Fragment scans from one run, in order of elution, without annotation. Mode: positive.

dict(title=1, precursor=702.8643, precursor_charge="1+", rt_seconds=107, peak_list={
    90.9771: 10,
    158.9640: 16,
    226.9513: 100,
    294.9389: 5,
    362.9261: 18,
    430.9137: 5
})

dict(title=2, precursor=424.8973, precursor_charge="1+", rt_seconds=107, peak_list={
    90.9771: 73,
    220.9343: 100,
    288.8902: 3,
    288.9222: 53
})

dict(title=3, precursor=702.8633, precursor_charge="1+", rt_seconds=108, peak_list={
    90.9771: 8,
    158.9639: 14,
    226.9514: 100,
    294.9380: 6,
    362.9261: 21,
    430.9133: 6
})

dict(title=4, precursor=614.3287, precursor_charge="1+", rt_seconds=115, peak_list={
    62.9515: 4,
    72.0813: 5,
    145.0493: 6,
    147.0442: 12,
    155.1176: 5,
    186.1599: 15,
    227.8544: 6,
    306.2174: 24,
    329.9452: 5,
    497.0512: 6,
    614.3278: 100
})

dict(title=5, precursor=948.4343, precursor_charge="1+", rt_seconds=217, peak_list={
    72.0816: 8,
    82.8806: 6,
    147.0441: 100,
    153.8397: 5,
    155.1178: 12,
    165.0550: 7,
    186.1599: 16,
    306.2173: 52,
    309.0984: 9,
    317.2005: 6,
    466.9945: 6,
    494.2857: 5,
    505.2844: 6,
    582.4098: 6,
    686.5097: 6,
    745.8798: 7,
    791.3149: 6,
    802.3727: 8,
    948.4343: 87
})

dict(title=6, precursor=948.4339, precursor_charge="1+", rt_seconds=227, peak_list={
    71.0498: 5,
    72.0816: 9,
    85.0291: 5,
    97.8561: 3,
    119.9910: 2,
    129.0556: 3,
    147.0441: 100,
    155.1180: 9,
    165.0545: 4,
    186.1595: 14,
    218.1176: 4,
    275.1753: 5,
    305.3734: 3,
    306.2179: 43,
    309.0972: 8,
    342.1476: 3,
    425.8897: 3,
    476.1423: 3,
    494.2903: 5,
    578.3542: 3,
    802.3809: 10,
    946.2974: 3,
    948.4335: 86
})

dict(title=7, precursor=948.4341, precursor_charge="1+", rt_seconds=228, peak_list={
    70.0658: 3,
    72.0816: 9,
    85.0291: 4,
    87.0300: 3,
    147.0441: 100,
    155.1177: 18,
    160.1814: 3,
    165.0549: 4,
    175.8315: 3,
    186.1600: 14,
    198.1125: 3,
    218.1192: 5,
    272.8028: 3,
    288.3533: 3,
    291.0864: 4,
    306.2174: 44,
    309.0976: 8,
    494.2862: 6,
    496.8303: 3,
    556.1519: 3,
    769.7603: 3,
    802.3740: 7,
    948.4327: 99
})

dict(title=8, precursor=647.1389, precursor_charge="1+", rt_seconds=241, peak_list={
    55.0275: 4,
    55.9608: 4,
    76.9004: 5,
    90.0318: 5,
    142.9388: 20,
    343.3623: 5,
    466.2060: 6,
    474.2520: 6,
    485.0876: 16,
    527.1902: 11,
    576.0276: 6,
    633.1875: 6,
    647.1387: 100
})

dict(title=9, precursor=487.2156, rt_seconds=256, peak_list={
    100.1124: 100,
    101.1157: 16,
    333.0788: 28,
    335.0953: 6,
    487.2108: 51
})

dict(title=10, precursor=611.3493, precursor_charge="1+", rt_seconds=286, peak_list={
    165.0885: 25,
    177.0889: 17,
    195.0989: 68,
    207.0989: 44,
    209.1143: 17,
    223.1303: 47,
    225.1093: 53,
    227.1252: 31,
    237.1093: 59,
    239.1249: 20,
    241.1413: 14,
    253.1406: 58,
    267.1196: 19,
    283.1504: 56,
    293.1825: 25,
    301.1615: 14,
    311.1937: 19,
    313.1627: 16,
    315.1778: 17,
    396.1753: 37,
    439.2176: 94,
    441.2366: 10,
    445.2157: 14,
    471.2430: 27,
    472.2285: 20,
    489.2534: 10,
    503.2696: 15,
    515.2695: 100
})

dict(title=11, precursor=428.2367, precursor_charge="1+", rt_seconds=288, peak_list={
    65.9454: 4,
    92.1011: 5,
    128.0826: 5,
    177.0888: 9,
    207.0986: 45,
    272.2988: 5,
    290.1464: 35,
    304.1645: 6,
    309.8195: 6,
    334.1733: 100,
    352.1841: 35
})

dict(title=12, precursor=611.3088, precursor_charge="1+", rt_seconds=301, peak_list={
    82.8797: 3,
    168.9149: 3,
    197.1216: 2,
    261.0872: 4,
    287.1036: 6,
    398.1711: 10,
    408.1945: 4,
    424.1876: 7,
    430.6657: 3,
    438.2018: 100,
    456.2108: 5,
    493.2758: 2,
    575.2032: 5,
    575.2872: 66,
    575.3774: 3,
    593.2922: 4
})

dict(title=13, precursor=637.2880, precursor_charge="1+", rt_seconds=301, peak_list={
    164.0703: 46,
    181.0975: 17,
    191.0828: 11,
    248.0924: 8,
    261.0877: 25,
    263.1033: 16,
    272.0929: 8,
    287.1027: 19,
    301.1189: 9,
    305.1131: 100,
    307.1270: 20,
    313.0825: 9,
    331.0908: 19,
    398.1666: 24,
    424.1904: 12,
    426.2033: 57,
    438.2029: 13,
    444.2125: 36,
    450.1660: 14,
    452.1808: 73,
    468.1728: 26,
    470.1920: 28,
    482.1929: 10,
    543.2597: 12,
    571.2561: 10,
    589.2649: 57,
    607.2760: 29,
    619.2816: 8
})

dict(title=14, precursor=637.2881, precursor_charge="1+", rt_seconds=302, peak_list={
    164.0706: 42,
    181.0971: 19,
    191.0817: 12,
    245.0918: 7,
    248.0914: 7,
    261.0871: 8,
    263.1025: 19,
    272.0917: 6,
    287.1025: 16,
    289.0819: 8,
    301.1181: 6,
    305.1131: 100,
    307.1285: 12,
    333.1088: 8,
    398.1673: 8,
    424.1873: 9,
    426.2050: 51,
    438.2015: 12,
    444.2127: 29,
    450.1620: 14,
    452.1815: 54,
    468.1743: 19,
    470.1923: 24,
    543.2595: 7,
    571.2543: 10,
    589.2656: 53,
    607.2763: 23,
    619.2763: 7
})

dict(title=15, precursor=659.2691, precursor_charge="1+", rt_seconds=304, peak_list={
    64.9892: 5,
    71.0716: 5,
    152.1581: 6,
    436.0650: 7,
    448.1474: 86,
    490.1528: 10,
    491.1675: 41,
    492.1732: 76,
    568.5377: 7,
    629.2582: 57,
    659.2675: 100
})

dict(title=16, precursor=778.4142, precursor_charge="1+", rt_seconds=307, peak_list={
    70.0660: 14,
    120.0812: 9,
    184.0745: 9,
    217.1328: 12,
    245.1280: 7,
    263.1029: 10,
    405.1751: 9,
    431.2664: 12,
    459.2602: 6,
    497.3665: 7,
    518.2625: 12,
    552.2437: 21,
    665.3272: 16,
    703.3779: 8,
    750.4222: 8,
    778.4130: 100
})

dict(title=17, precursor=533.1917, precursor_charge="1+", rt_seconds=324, peak_list={
    80.9944: 6,
    87.1218: 5,
    129.1523: 6,
    150.0594: 6,
    167.0125: 6,
    170.9970: 13,
    179.2205: 6,
    189.0069: 14,
    231.0180: 23,
    249.0283: 34,
    267.0390: 7,
    277.0233: 15,
    291.0385: 100,
    295.0346: 15,
    305.1833: 6,
    309.0489: 23,
    313.0651: 7,
    337.0432: 21,
    355.1439: 19,
    367.1445: 7,
    373.1531: 7,
    397.0648: 9,
    420.7248: 6,
    487.1842: 57
})

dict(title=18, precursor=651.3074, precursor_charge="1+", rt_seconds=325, peak_list={
    122.0966: 9,
    235.1072: 6,
    237.1117: 6,
    252.7635: 2,
    254.1406: 2,
    261.0869: 100,
    305.1137: 5,
    313.0801: 2,
    330.1063: 5,
    398.1705: 25,
    428.2159: 2,
    438.2018: 5,
    469.1966: 3,
    482.1933: 4,
    497.1896: 4,
    514.2195: 42,
    633.2631: 3,
    651.3029: 37
})

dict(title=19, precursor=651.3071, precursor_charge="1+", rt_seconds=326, peak_list={
    65.0853: 3,
    65.9064: 3,
    120.1243: 3,
    122.0967: 14,
    124.1117: 3,
    235.1085: 8,
    253.9559: 3,
    261.0868: 100,
    305.1116: 7,
    330.1071: 4,
    398.1697: 33,
    407.0119: 3,
    430.1607: 4,
    432.0231: 3,
    514.2214: 40,
    651.3064: 37
})

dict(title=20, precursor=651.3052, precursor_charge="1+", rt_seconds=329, peak_list={
    55.9792: 2,
    82.8696: 2,
    122.0966: 25,
    235.1077: 7,
    261.0870: 35,
    275.1024: 11,
    305.1132: 8,
    307.1285: 5,
    332.6998: 3,
    345.1057: 3,
    347.1251: 11,
    398.1706: 9,
    406.1755: 4,
    412.1864: 5,
    428.2176: 7,
    438.2047: 8,
    452.1813: 100,
    456.2137: 5,
    466.1960: 23,
    482.1921: 10,
    484.2082: 35,
    514.2170: 9,
    589.2655: 46,
    603.2812: 12,
    621.2911: 25,
    651.3017: 12
})

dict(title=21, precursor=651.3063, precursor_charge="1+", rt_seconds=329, peak_list={
    122.0966: 22,
    124.1119: 4,
    137.1799: 2,
    233.7966: 2,
    235.1075: 2,
    261.0868: 22,
    275.1030: 11,
    305.1123: 7,
    345.1092: 4,
    347.1229: 14,
    398.1711: 8,
    406.1765: 3,
    412.1890: 7,
    428.2197: 4,
    438.2019: 6,
    452.1817: 100,
    456.2099: 4,
    466.1962: 24,
    482.1922: 10,
    484.2076: 37,
    514.2170: 8,
    578.5396: 2,
    589.2659: 43,
    603.2812: 13,
    619.2755: 4,
    621.2906: 32,
    651.3009: 12
})

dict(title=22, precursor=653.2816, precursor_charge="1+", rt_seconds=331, peak_list={
    95.0177: 5,
    121.9779: 4,
    177.0536: 6,
    277.0816: 70,
    377.4256: 7,
    414.1661: 100,
    454.2476: 6,
    644.1232: 6,
    653.2881: 7
})

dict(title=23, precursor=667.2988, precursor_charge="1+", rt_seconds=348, peak_list={
    82.8786: 5,
    206.1170: 10,
    210.1128: 8,
    240.1251: 5,
    289.0817: 17,
    291.0977: 100,
    297.3473: 5,
    406.1746: 10,
    426.1640: 5,
    428.1814: 86,
    468.1787: 30,
    474.2237: 22,
    482.1910: 18,
    498.1836: 7,
    500.2024: 85,
    577.5779: 5,
    619.2761: 15,
    637.2854: 39,
    649.2855: 9
})

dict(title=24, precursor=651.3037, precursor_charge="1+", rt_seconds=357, peak_list={
    57.9066: 5,
    57.9384: 5,
    261.0865: 76,
    272.7202: 8,
    313.0837: 10,
    345.1084: 100,
    398.1709: 91,
    410.2663: 7,
    466.1977: 17,
    482.1914: 82,
    496.2079: 14,
    633.2875: 10
})

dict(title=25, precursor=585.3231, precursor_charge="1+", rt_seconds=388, peak_list={
    103.8472: 3,
    165.0881: 35,
    177.0886: 25,
    195.0989: 100,
    207.0990: 53,
    241.1393: 4,
    271.1503: 6,
    283.1508: 37,
    289.1629: 4,
    301.1607: 5,
    470.7277: 4,
    543.7355: 4
})

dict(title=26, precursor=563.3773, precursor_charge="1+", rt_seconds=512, peak_list={
    101.8829: 2,
    109.1012: 2,
    131.1068: 4,
    177.0883: 100,
    193.1194: 12,
    207.0989: 99,
    223.1301: 46,
    251.1251: 3,
    253.1406: 65,
    283.1516: 20,
    297.1672: 3,
    299.1823: 4,
    313.2743: 2,
    321.1882: 2,
    329.1916: 14,
    369.2260: 4,
    415.0591: 2,
    499.5190: 2,
    554.4604: 2,
    558.4464: 2
})

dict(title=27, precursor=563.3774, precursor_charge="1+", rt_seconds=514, peak_list={
    59.0500: 4,
    65.0844: 5,
    110.9944: 5,
    126.0030: 5,
    144.1064: 5,
    148.8485: 6,
    177.0885: 100,
    193.1194: 10,
    207.0990: 95,
    223.1303: 50,
    253.1406: 64,
    283.1504: 21,
    329.1917: 9,
    369.2219: 6,
    430.1390: 6
})

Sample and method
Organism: Selaginella kraussiana
Instrument: Orbitrap Fusion
Study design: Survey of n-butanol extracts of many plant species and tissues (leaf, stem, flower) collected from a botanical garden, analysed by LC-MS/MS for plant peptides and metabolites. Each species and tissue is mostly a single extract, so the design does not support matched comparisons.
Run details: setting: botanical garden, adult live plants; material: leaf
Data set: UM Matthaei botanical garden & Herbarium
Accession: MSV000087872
